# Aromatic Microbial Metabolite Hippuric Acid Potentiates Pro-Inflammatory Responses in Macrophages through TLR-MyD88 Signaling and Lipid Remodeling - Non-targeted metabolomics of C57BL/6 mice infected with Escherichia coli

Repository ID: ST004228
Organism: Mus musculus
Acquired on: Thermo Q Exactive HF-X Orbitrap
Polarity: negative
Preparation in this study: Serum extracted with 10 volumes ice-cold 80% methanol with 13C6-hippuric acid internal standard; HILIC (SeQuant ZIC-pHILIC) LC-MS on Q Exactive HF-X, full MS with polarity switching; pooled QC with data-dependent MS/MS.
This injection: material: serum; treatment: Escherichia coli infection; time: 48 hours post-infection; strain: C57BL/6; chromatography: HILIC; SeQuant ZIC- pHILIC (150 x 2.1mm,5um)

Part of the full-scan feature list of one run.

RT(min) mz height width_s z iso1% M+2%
5.52 143.0825 2.3e5 43 - - -
5.52 397.1343 1.9e5 19 - - -
5.54 84.0091 1.6e6 23 - - -
5.54 188.0696 2.0e5 41 - - -
5.56 101.0608 1.8e6 15 - - -
5.56 191.0198 1.5e6 27 - - -
5.58 75.0088 2.4e6 23 - - -
5.58 129.0193 1.6e6 7 - - -
5.58 125.0720 4.4e5 42 - - -
5.59 142.9172 8.7e5 5 - - -
5.65 112.9856 2.2e6 12 - - -
5.65 140.9193 1.8e6 6 - - -
5.65 398.1605 2.8e5 30 - - -
5.67 101.0608 1.8e6 14 - - -
5.67 209.0544 3.5e5 34 - - -
5.69 169.0619 2.9e5 44 - - -
5.71 110.0359 2.6e5 20 - - -
5.71 187.0676 2.1e5 20 - - -
5.71 438.1621 2.1e5 36 - - -
5.73 226.0835 4.7e5 17 1 11 -
5.74 143.1077 2.4e6 11 - - -
5.74 121.0294 2.0e6 8 - - -
5.74 252.8843 2.8e5 18 - - -
5.76 254.8822 3.3e5 15 - - -
5.78 213.0154 2.4e5 55 - - -
5.80 138.0196 3.3e6 6 - - -
5.80 91.0221 2.7e6 71 - - -
5.80 130.0873 2.6e6 3 - - -
5.80 157.1234 2.2e6 8 - - -
5.80 254.9334 3.1e5 27 - - -
5.80 252.9355 3.0e5 28 - - -
5.82 178.0721 2.6e6 7 - - -
5.82 290.0069 2.7e5 20 - - -
5.84 292.0049 2.3e5 20 - - -
5.84 282.9936 1.7e5 24 - - -
5.86 75.0087 2.0e6 8 - - -
5.86 187.0676 2.0e5 19 - - -
5.88 157.1234 2.2e6 20 - - -
5.88 237.1246 1.9e6 6 - - -
5.88 284.9916 1.9e5 23 - - -
